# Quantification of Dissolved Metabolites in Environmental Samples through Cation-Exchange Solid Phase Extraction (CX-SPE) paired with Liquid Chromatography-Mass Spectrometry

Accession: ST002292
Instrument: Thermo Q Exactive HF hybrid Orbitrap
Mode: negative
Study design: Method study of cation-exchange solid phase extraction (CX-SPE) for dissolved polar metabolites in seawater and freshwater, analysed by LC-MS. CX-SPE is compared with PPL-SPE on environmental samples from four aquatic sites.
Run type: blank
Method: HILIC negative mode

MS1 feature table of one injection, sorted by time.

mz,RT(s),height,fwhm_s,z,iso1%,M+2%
265.157,230,4.6e4,67,-,-,-
122.975,231,1.1e5,8,-,-,-
200.002,231,9.7e4,9,-,-,-
198.954,231,4.9e4,56,-,-,-
152.035,231,4.0e4,26,-,-,-
61.002,233,1.9e5,11,-,-,-
164.035,233,1.0e5,8,-,-,-
171.056,233,9.6e4,27,-,-,-
61.027,234,6.8e4,7,-,-,-
100.003,234,6.4e4,12,-,-,-
110.975,234,5.8e4,8,-,-,-
115.039,235,2.4e5,50,-,-,-
113.023,235,5.9e4,8,-,-,-
109.941,235,4.9e4,91,-,-,-
199.073,236,6.2e4,12,-,-,-
420.171,236,4.4e4,39,-,-,-
182.046,236,3.9e4,7,-,-,-
244.987,237,7.5e4,13,-,-,-
162.022,238,1.3e5,24,-,-,-
97.003,238,3.9e4,6,-,-,-
84.950,239,5.3e4,8,-,-,-
134.972,239,4.8e4,30,-,-,-
246.057,240,2.8e5,291,-,-,-
141.000,240,1.0e5,8,-,-,-
82.953,240,9.5e4,9,-,-,-
326.115,240,5.1e4,3,-,-,-
227.194,240,4.8e4,11,-,-,-
110.939,240,4.4e4,45,-,-,-
94.004,240,4.4e4,9,-,-,-
386.183,240,4.0e4,44,-,-,-
237.090,243,6.3e4,23,-,-,-
167.053,244,1.2e5,24,-,-,-
61.996,245,2.9e5,8,-,-,-
113.032,245,4.9e4,12,-,-,-
195.033,245,4.0e4,12,-,-,-
61.017,246,7.5e4,11,-,-,-
227.192,246,5.1e4,7,-,-,-
227.105,246,4.9e4,21,-,-,-
165.040,246,4.9e4,10,-,-,-
211.074,246,4.8e4,25,-,-,-
170.082,246,4.8e4,119,-,-,-
178.073,246,4.6e4,8,-,-,-
241.085,246,3.9e4,12,-,-,-
201.089,248,6.0e4,23,-,-,-
147.019,248,4.4e4,21,-,-,-
167.002,248,4.1e4,12,-,-,-
79.956,249,2.1e5,25,-,-,-
209.999,249,1.1e5,36,-,-,-
188.035,249,6.0e4,48,-,-,-
152.034,249,3.9e4,35,-,-,-
243.008,250,9.0e4,15,-,-,-
144.004,250,8.0e4,8,-,-,-
108.044,250,7.5e4,23,-,-,-
167.836,250,5.2e4,16,-,-,-
140.985,250,4.9e4,86,-,-,-
122.035,251,2.7e5,12,-,-,-
111.019,251,1.2e5,27,-,-,-
109.051,251,9.1e4,14,-,-,-
76.987,251,8.2e4,33,-,-,-
76.003,251,5.9e4,9,-,-,-
84.044,251,5.8e4,18,-,-,-
155.035,251,5.3e4,16,-,-,-
147.031,251,5.2e4,12,-,-,-
112.039,251,5.2e4,23,-,-,-
232.925,251,1.2e5,58,-,-,-
194.046,251,4.5e4,23,-,-,-
178.062,251,4.4e4,16,-,-,-
140.046,251,4.3e4,53,-,-,-
88.003,251,4.0e4,30,-,-,-
61.997,253,2.8e5,6,-,-,-
161.035,253,2.1e5,25,-,-,-
256.029,253,7.8e4,16,-,-,-
61.017,253,5.2e4,8,-,-,-
200.002,254,2.3e5,12,-,-,-
192.030,254,7.1e4,16,-,-,-
212.132,254,6.4e4,55,-,-,-
123.019,254,4.5e4,55,-,-,-
164.057,254,4.2e4,8,-,-,-
162.030,254,4.1e4,5,-,-,-
66.009,255,2.9e5,9,-,-,-
90.009,255,1.8e5,5,-,-,-
108.019,255,1.7e5,11,-,-,-
108.056,255,1.7e5,21,-,-,-
123.067,255,1.6e5,9,-,-,-
161.083,255,1.2e5,10,-,-,-
134.071,255,1.1e5,7,-,-,-
230.105,255,5.7e4,7,-,-,-
155.946,255,4.8e4,44,-,-,-
179.057,255,4.5e4,44,-,-,-
191.057,255,4.4e4,23,-,-,-
138.030,255,4.4e4,60,-,-,-
146.054,255,4.4e4,29,-,-,-
131.009,255,4.4e4,7,-,-,-
117.928,255,4.3e4,19,-,-,-
61.005,255,4.0e4,8,-,-,-
135.067,256,1.8e5,5,-,-,-
121.040,256,1.2e5,6,-,-,-
158.046,256,7.9e4,18,-,-,-
227.193,256,5.4e4,7,-,-,-
229.084,256,4.8e4,6,-,-,-
187.073,256,4.4e4,14,-,-,-
136.862,256,4.1e4,23,-,-,-
88.039,256,3.9e4,21,-,-,-
257.240,257,4.4e4,24,-,-,-
125.899,258,4.5e4,50,-,-,-
157.938,258,3.9e4,11,-,-,-
328.156,259,4.6e4,17,-,-,-
115.026,262,1.5e5,5,-,-,-
61.036,262,6.5e4,20,-,-,-
139.998,263,9.5e4,9,-,-,-
108.995,263,5.6e4,24,-,-,-
227.188,263,4.8e4,36,-,-,-
199.987,264,2.4e5,11,-,-,-
193.017,264,4.2e4,15,-,-,-
137.035,267,2.0e5,26,-,-,-
174.954,267,8.8e4,24,-,-,-
139.050,267,5.4e4,55,-,-,-
93.045,267,4.4e4,6,-,-,-
122.035,268,2.2e5,8,-,-,-
168.992,268,1.2e5,52,-,-,-
139.014,268,5.1e4,11,-,-,-
189.089,268,4.5e4,12,-,-,-
84.027,268,4.5e4,18,-,-,-
141.000,269,1.2e5,33,-,-,-
169.834,269,7.0e4,20,-,-,-
228.070,269,4.5e4,27,-,-,-
74.024,270,1.2e5,21,-,-,-
163.014,270,5.6e4,8,-,-,-
194.940,271,5.6e4,42,-,-,-
209.934,271,3.9e4,16,-,-,-
190.073,273,9.8e4,9,-,-,-
243.100,273,5.6e4,7,-,-,-
227.105,273,5.3e4,17,-,-,-
201.089,273,4.8e4,7,-,-,-
159.030,273,4.2e4,17,-,-,-
208.934,274,2.2e5,57,-,-,-
200.057,274,4.9e4,16,-,-,-
212.134,274,4.6e4,5,-,-,-
379.139,274,4.1e4,4,-,-,-
211.074,274,4.0e4,15,-,-,-
104.993,275,4.6e4,13,-,-,-
178.073,276,4.2e4,7,-,-,-
137.046,276,4.1e4,17,-,-,-
229.993,277,8.1e4,39,-,-,-
117.055,277,6.6e4,13,-,-,-
135.004,278,1.0e5,10,-,-,-
92.032,278,6.8e4,9,-,-,-
230.105,278,6.0e4,18,-,-,-
199.073,278,4.8e4,9,-,-,-
208.028,278,4.4e4,9,-,-,-
286.912,279,9.3e4,58,-,-,-
212.016,279,6.0e4,43,-,-,-
137.071,279,3.9e4,10,-,-,-
122.967,280,1.3e5,32,-,-,-
173.957,280,1.1e5,45,-,-,-
95.975,280,8.0e4,97,-,-,-
288.910,280,5.3e4,31,-,-,-
167.053,281,1.4e5,39,-,-,-
261.097,281,1.1e5,31,-,-,-
61.017,281,9.8e4,9,-,-,-
288.058,281,6.8e4,33,-,-,-
96.969,281,5.8e4,24,-,-,-
187.051,281,4.3e4,28,-,-,-
379.138,281,4.1e4,17,-,-,-
93.045,281,4.0e4,22,-,-,-
122.024,282,2.4e5,46,-,-,-
101.060,282,1.6e5,112,-,-,-
212.132,282,7.0e4,41,-,-,-
225.077,282,4.4e4,56,-,-,-
229.001,283,1.5e5,28,-,-,-
61.027,283,5.6e4,15,-,-,-
122.035,284,2.9e5,5,-,-,-
175.062,284,2.3e5,10,-,-,-
123.067,284,2.1e5,5,-,-,-
187.062,284,1.7e5,16,-,-,-
161.083,284,1.4e5,10,-,-,-
119.060,284,1.3e5,19,-,-,-
202.073,284,1.3e5,11,-,-,-
133.040,284,1.2e5,10,-,-,-
200.094,284,1.2e5,11,-,-,-
174.078,284,1.1e5,22,-,-,-
191.093,284,1.1e5,9,-,-,-
148.062,284,1.0e5,12,-,-,-
135.056,284,1.0e5,9,-,-,-
133.059,284,9.4e4,9,-,-,-
146.035,284,9.3e4,9,-,-,-
120.019,284,8.7e4,7,-,-,-
158.072,284,8.5e4,22,-,-,-
142.040,284,8.5e4,19,-,-,-
151.062,284,8.1e4,12,-,-,-
169.053,284,7.9e4,29,-,-,-
155.035,284,6.6e4,20,-,-,-
237.090,284,5.3e4,37,-,-,-
218.105,284,5.2e4,17,-,-,-
200.057,284,4.5e4,17,-,-,-
205.050,284,3.9e4,38,-,-,-
226.010,284,5.4e4,9,-,-,-
420.171,284,5.0e4,30,-,-,-
79.956,285,2.0e5,24,-,-,-
210.932,285,1.1e5,56,-,-,-
162.030,285,8.0e4,23,-,-,-
188.057,285,7.2e4,11,-,-,-
227.057,285,4.5e4,40,-,-,-
198.954,285,4.2e4,14,-,-,-
103.039,286,4.3e4,19,-,-,-
139.031,287,9.9e4,28,-,-,-
183.992,288,1.5e5,8,-,-,-
94.997,290,4.2e4,35,-,-,-
156.988,291,7.5e4,17,-,-,-
79.956,293,1.9e5,37,-,-,-
61.002,294,1.1e5,10,-,-,-
226.018,294,7.0e4,17,-,-,-
137.046,294,4.0e4,6,-,-,-
121.059,294,3.9e4,14,-,-,-
313.931,295,1.5e5,8,-,-,-
337.331,295,9.8e4,10,-,-,-
241.218,295,5.3e4,16,-,-,-
172.121,295,4.3e4,16,-,-,-
228.033,295,4.2e4,10,-,-,-
141.001,296,1.3e5,44,-,-,-
228.205,296,4.3e4,12,-,-,-
144.056,297,2.2e5,7,-,-,-
90.009,297,1.9e5,6,-,-,-
61.978,297,1.5e5,5,-,-,-
89.013,297,1.3e5,8,-,-,-
210.078,297,1.1e5,7,-,-,-
225.089,297,1.0e5,9,-,-,-
156.056,297,9.6e4,9,-,-,-
199.074,297,5.8e4,6,-,-,-
281.249,297,5.4e4,22,-,-,-
243.100,297,4.7e4,5,-,-,-
172.070,297,4.0e4,6,-,-,-
126.904,298,3.1e5,15,-,-,-
165.077,298,5.4e4,10,-,-,-
84.027,298,5.0e4,18,-,-,-
326.188,298,4.5e4,99,-,-,-
134.972,298,4.3e4,54,-,-,-
91.039,298,5.9e4,18,-,-,-
98.955,298,5.0e4,9,-,-,-
140.046,298,5.0e4,6,-,-,-
66.009,299,2.9e5,6,-,-,-
104.024,299,1.1e5,6,-,-,-
160.062,299,8.4e4,12,-,-,-
219.175,300,7.0e4,54,-,-,-
444.199,300,6.4e4,8,-,-,-
110.939,300,4.4e4,15,-,-,-
187.949,301,7.2e4,21,-,-,-
236.953,301,4.5e4,9,-,-,-
134.894,302,6.6e4,28,-,-,-
61.006,302,5.7e4,16,-,-,-
205.050,302,4.8e4,12,-,-,-
105.996,303,1.5e5,22,-,-,-
251.032,303,1.5e5,26,-,-,-
134.046,304,7.6e4,18,-,-,-
124.001,304,5.8e4,5,-,-,-
325.185,305,2.1e5,257,-,-,-
339.200,305,1.5e5,85,-,-,-
62.012,305,7.4e4,7,-,-,-
223.872,305,5.4e4,12,-,-,-
167.053,306,1.1e5,15,-,-,-
148.969,307,4.9e4,15,-,-,-
61.861,308,2.8e5,10,-,-,-
161.913,308,1.5e5,14,-,-,-
61.999,309,1.2e5,7,-,-,-
61.951,309,1.2e5,8,-,-,-
221.875,309,1.1e5,15,-,-,-
250.892,310,2.2e5,13,-,-,-
183.037,310,2.1e5,13,-,-,-
61.941,310,1.3e5,14,-,-,-
358.055,310,9.5e4,9,-,-,-
297.153,310,8.0e4,86,-,-,-
293.761,310,7.9e4,17,-,-,-
479.103,310,7.4e4,11,-,-,-
293.753,310,6.8e4,7,-,-,-
61.036,311,9.0e4,22,-,-,-
101.980,311,8.1e4,14,-,-,-
515.174,312,1.7e5,13,-,-,-
112.998,312,1.0e5,18,-,-,-
231.943,312,9.1e4,12,-,-,-
88.003,312,6.4e4,9,-,-,-
304.086,312,1.5e5,14,-,-,-
118.014,312,1.3e5,9,-,-,-
129.091,312,1.1e5,28,-,-,-
227.176,312,9.5e4,9,-,-,-
138.030,312,5.3e4,12,-,-,-
66.009,313,2.9e5,5,-,-,-
214.080,313,2.6e5,671,-,-,-
61.116,313,2.3e5,31,-,-,-
122.035,313,2.2e5,6,-,-,-
162.078,313,1.9e5,8,-,-,-
69.008,313,1.7e5,3,-,-,-
62.013,313,1.3e5,7,-,-,-
148.062,313,1.2e5,7,-,-,-
104.024,313,1.1e5,3,-,-,-
204.089,313,7.8e4,10,-,-,-
182.020,314,8.4e4,8,-,-,-
337.331,314,7.3e4,24,-,-,-
136.102,314,5.3e4,4,-,-,-
198.078,315,1.5e5,9,-,-,-
202.073,315,1.4e5,6,-,-,-
146.035,315,9.3e4,7,-,-,-
129.055,315,7.7e4,128,-,-,-
190.503,315,7.7e4,9,-,-,-
112.014,315,6.3e4,9,-,-,-
326.188,315,4.1e4,5,-,-,-
90.009,316,2.7e5,9,-,-,-
136.051,316,2.7e5,7,-,-,-
390.176,316,1.8e5,13,-,-,-
89.013,316,1.6e5,7,-,-,-
167.053,316,1.2e5,8,-,-,-
173.046,316,1.1e5,10,-,-,-
149.076,316,7.8e4,15,-,-,-
117.091,316,6.8e4,11,-,-,-
147.031,316,6.2e4,5,-,-,-
313.932,318,1.4e5,8,-,-,-
117.055,319,2.5e5,19,-,-,-
201.069,319,5.4e4,8,-,-,-
101.035,319,4.6e4,17,-,-,-
157.011,319,4.2e4,9,-,-,-
244.029,320,8.5e4,14,-,-,-
178.054,322,4.9e4,30,-,-,-
168.992,322,4.6e4,23,-,-,-
61.027,323,8.4e4,19,-,-,-
94.040,323,7.6e4,7,-,-,-
176.057,323,7.3e4,9,-,-,-
255.100,323,4.5e4,9,-,-,-
122.035,324,3.1e5,10,-,-,-
186.078,324,3.1e5,10,-,-,-
146.072,324,2.9e5,5,-,-,-
90.009,324,2.9e5,10,-,-,-
144.056,324,2.7e5,5,-,-,-
175.062,324,2.4e5,10,-,-,-
96.056,324,2.4e5,10,-,-,-
172.062,324,2.4e5,6,-,-,-
93.008,324,2.3e5,10,-,-,-
162.067,324,2.3e5,10,-,-,-
138.066,324,2.2e5,10,-,-,-
135.067,324,2.1e5,10,-,-,-
116.024,324,2.0e5,10,-,-,-
198.078,324,1.9e5,10,-,-,-
89.013,324,1.8e5,6,-,-,-
173.083,324,1.8e5,10,-,-,-
161.083,324,1.6e5,10,-,-,-
121.040,324,1.6e5,10,-,-,-
190.073,324,1.5e5,10,-,-,-
200.094,324,1.4e5,6,-,-,-
183.067,324,1.4e5,5,-,-,-
160.051,324,1.4e5,6,-,-,-
202.073,324,1.4e5,11,-,-,-
119.061,324,1.4e5,10,-,-,-
187.062,324,1.4e5,10,-,-,-
225.089,324,1.3e5,11,-,-,-
216.089,324,1.3e5,10,-,-,-
161.046,324,1.3e5,6,-,-,-
174.078,324,1.3e5,13,-,-,-
210.078,324,1.3e5,10,-,-,-
74.024,324,1.2e5,22,-,-,-
158.046,324,1.1e5,6,-,-,-
133.040,324,1.1e5,10,-,-,-
156.056,324,1.1e5,10,-,-,-
184.062,324,1.1e5,10,-,-,-
119.024,324,9.7e4,11,-,-,-
201.078,324,9.7e4,10,-,-,-
115.029,324,9.1e4,10,-,-,-
142.040,324,8.6e4,7,-,-,-
188.094,324,8.4e4,7,-,-,-
174.067,324,7.7e4,12,-,-,-
188.057,324,7.6e4,9,-,-,-
211.074,324,7.5e4,10,-,-,-
169.052,324,7.4e4,14,-,-,-
135.030,324,7.4e4,9,-,-,-
187.073,324,6.7e4,11,-,-,-
237.090,324,6.5e4,11,-,-,-
243.100,324,6.4e4,19,-,-,-
151.062,324,6.3e4,18,-,-,-
155.035,324,6.1e4,7,-,-,-
227.105,324,6.0e4,10,-,-,-
230.105,324,5.9e4,9,-,-,-
149.083,324,5.7e4,9,-,-,-
201.089,324,5.5e4,12,-,-,-
123.019,324,5.5e4,15,-,-,-
200.057,324,5.4e4,15,-,-,-
252.101,324,5.1e4,8,-,-,-
199.062,324,4.9e4,23,-,-,-
182.046,324,4.9e4,26,-,-,-
150.030,324,4.8e4,13,-,-,-
215.105,324,4.4e4,10,-,-,-
68.024,324,4.2e4,11,-,-,-
177.078,325,2.2e5,10,-,-,-
189.078,325,1.6e5,10,-,-,-
191.093,325,7.8e4,15,-,-,-
122.071,325,6.3e4,10,-,-,-
218.105,325,4.7e4,8,-,-,-
201.510,325,4.6e4,10,-,-,-
178.062,325,4.1e4,8,-,-,-
95.024,326,2.9e5,10,-,-,-
85.028,326,2.9e5,148,-,-,-
108.056,326,2.4e5,10,-,-,-
134.071,326,1.9e5,11,-,-,-
167.053,326,1.3e5,15,-,-,-
